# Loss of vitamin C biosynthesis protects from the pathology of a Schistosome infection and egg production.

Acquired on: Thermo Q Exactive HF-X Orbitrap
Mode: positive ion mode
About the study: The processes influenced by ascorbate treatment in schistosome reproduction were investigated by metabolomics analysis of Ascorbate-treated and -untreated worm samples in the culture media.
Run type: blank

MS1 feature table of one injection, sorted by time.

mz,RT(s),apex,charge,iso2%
83.074,204,4.5e4,-,-
188.070,205,5.5e5,1,-
123.116,205,5.1e5,1,-
94.929,205,2.3e5,-,-
270.315,205,1.5e5,-,-
209.153,205,9.5e4,-,-
206.139,205,6.3e4,-,-
206.992,205,5.5e4,-,-
106.045,205,5.1e4,-,-
74.085,205,4.0e4,-,-
442.334,206,7.2e4,-,-
536.163,206,6.7e4,-,-
185.164,206,6.5e4,-,-
131.162,206,5.1e4,-,-
312.362,207,4.2e5,1,-
244.193,207,7.9e4,-,-
107.085,207,5.5e4,-,-
288.270,208,7.7e4,-,-
94.045,208,6.0e4,-,-
188.092,208,3.7e4,-,-
80.948,209,2.2e5,-,-
82.945,209,7.5e4,-,-
216.195,209,5.7e4,-,-
83.061,209,4.3e4,-,-
110.071,209,3.5e4,-,-
582.471,211,7.3e4,-,-
570.456,211,4.2e4,-,-
167.154,212,1.2e5,-,-
346.309,212,8.2e4,-,-
452.517,212,6.5e4,-,-
101.107,212,5.8e4,-,-
106.065,212,4.3e4,-,-
226.191,212,4.3e4,-,-
318.291,213,1.4e5,-,-
253.190,213,9.2e4,-,-
200.164,213,8.4e4,-,-
721.504,213,8.0e4,-,-
261.109,213,7.7e4,-,-
459.349,213,4.6e4,-,-
92.057,213,4.3e4,-,-
404.206,213,4.1e4,-,-
223.063,214,1.6e5,-,-
344.227,214,5.6e4,-,-
202.163,214,5.0e4,-,-
172.133,214,4.8e4,-,-
509.583,214,4.8e4,-,-
468.388,214,4.0e4,-,-
186.149,215,8.0e4,-,-
213.113,215,6.6e4,-,-
138.066,215,6.1e4,-,-
87.092,215,5.8e4,-,-
207.158,215,5.8e4,-,-
555.443,215,4.1e4,-,-
192.122,216,1.0e5,-,-
452.321,216,4.8e4,-,-
88.021,218,1.0e5,-,-
369.121,218,9.9e4,-,-
175.034,218,5.3e4,-,-
198.087,218,4.6e4,-,-
126.091,218,3.6e4,-,-
167.089,219,7.8e4,-,-
198.185,219,6.1e4,-,-
144.101,219,5.0e4,-,-
74.108,219,4.7e4,-,-
208.990,219,4.0e4,-,-
114.073,220,1.2e5,-,-
304.299,221,8.7e5,1,-
227.211,221,1.8e5,-,-
202.160,221,1.4e5,-,-
772.272,221,8.3e4,-,-
178.035,221,5.4e4,-,-
202.128,222,4.3e5,-,-
176.128,222,9.0e4,-,-
151.096,222,6.4e4,-,-
297.082,222,5.2e4,-,-
430.387,222,4.8e4,-,-
77.873,222,4.7e4,-,-
121.064,223,4.7e4,-,-
153.064,223,4.7e4,-,-
245.190,224,4.0e5,-,-
149.023,224,2.9e5,-,-
280.190,224,2.3e5,-,-
236.127,224,1.4e5,-,-
201.425,224,9.8e4,-,-
202.939,224,9.5e4,-,-
300.471,224,7.2e4,-,-
83.074,224,5.9e4,-,-
229.118,224,4.9e4,-,-
203.177,226,2.9e5,-,-
195.087,226,2.9e5,-,-
295.102,226,1.2e5,-,-
200.139,226,9.6e4,-,-
388.126,226,7.7e4,-,-
204.573,226,6.6e4,-,-
199.828,226,6.6e4,-,-
634.449,226,6.5e4,-,-
87.055,226,6.2e4,-,-
207.124,226,6.0e4,-,-
324.163,226,4.5e4,-,-
84.081,227,6.9e5,-,-
85.065,227,1.5e5,-,-
118.065,227,1.0e5,-,-
193.133,227,9.4e4,-,-
118.098,227,7.9e4,-,-
299.313,227,5.0e4,-,-
77.805,227,5.0e4,-,-
202.183,228,1.2e6,1,27
202.199,228,2.1e5,-,-
225.384,228,1.9e5,-,-
170.096,228,1.0e5,-,-
139.987,228,9.5e4,-,-
130.086,228,8.4e4,-,-
365.206,228,7.8e4,-,-
246.194,228,6.6e4,-,-
175.034,228,6.6e4,-,-
173.092,228,6.5e4,-,-
184.169,228,6.3e4,-,-
201.087,228,5.2e4,-,-
100.362,228,5.1e4,-,-
101.071,229,7.2e5,-,-
202.172,229,3.2e5,-,-
118.146,229,8.9e4,-,-
240.178,229,7.2e4,-,-
206.066,229,6.0e4,-,-
213.113,229,5.4e4,-,-
298.309,230,4.1e5,-,-
181.028,230,1.8e5,-,-
139.123,230,8.0e4,-,-
332.271,230,5.6e4,-,-
344.227,230,5.4e4,-,-
185.164,230,5.3e4,-,-
176.127,230,4.5e4,-,-
121.064,230,3.7e4,-,-
225.385,231,1.4e5,-,-
202.191,231,1.2e5,-,-
346.331,231,1.1e5,-,-
94.065,231,8.8e4,-,-
202.165,231,8.1e4,-,-
239.148,231,7.7e4,-,-
148.096,231,5.8e4,-,-
167.154,231,5.1e4,-,-
431.084,231,4.8e4,-,-
256.299,233,1.4e5,-,-
162.076,233,1.4e5,-,-
192.987,233,8.5e4,-,-
235.237,233,8.2e4,-,-
168.068,233,6.8e4,-,-
244.190,233,4.9e4,-,-
127.086,233,4.5e4,-,-
239.175,234,3.7e5,-,-
464.141,234,1.3e5,-,-
130.049,234,6.0e4,-,-
403.178,234,4.1e4,-,-
112.061,234,4.0e4,-,-
165.113,235,2.8e5,-,-
87.100,235,1.4e5,-,-
138.066,235,5.7e4,-,-
191.008,235,5.5e4,-,-
246.169,235,4.7e4,-,-
132.101,236,9.2e5,1,-
161.128,236,1.9e5,-,-
203.138,236,1.4e5,-,-
232.190,236,1.4e5,-,-
148.133,236,1.3e5,-,-
177.013,236,1.1e5,-,-
318.190,236,9.1e4,-,-
115.075,236,7.1e4,-,-
773.272,236,4.8e4,-,-
169.097,236,4.0e4,-,-
119.085,236,3.9e4,-,-
193.122,236,3.9e4,-,-
252.048,236,3.6e4,-,-
186.185,237,8.7e5,1,-
174.112,237,1.9e5,-,-
194.119,237,1.7e5,-,-
153.065,237,5.2e4,-,-
208.154,237,4.2e4,-,-
651.795,238,1.7e5,-,-
144.101,238,5.7e4,-,-
116.053,238,5.2e4,-,-
127.050,238,5.0e4,-,-
358.979,238,4.5e4,-,-
243.206,239,9.6e4,-,-
692.822,239,7.2e4,-,-
228.268,239,3.4e4,-,-
146.981,241,6.0e4,-,-
168.113,241,5.0e4,-,-
200.183,241,3.8e4,-,-
232.979,241,3.8e4,-,-
139.075,242,4.8e4,-,-
198.160,242,4.8e4,-,-
83.075,242,4.6e4,-,-
220.096,242,3.9e4,-,-
83.048,242,3.5e4,-,-
114.091,243,7.3e5,-,-
204.101,243,1.8e5,-,-
419.275,243,4.4e4,-,-
97.065,243,3.6e4,-,-
200.164,244,2.5e5,-,-
369.383,244,4.6e4,-,-
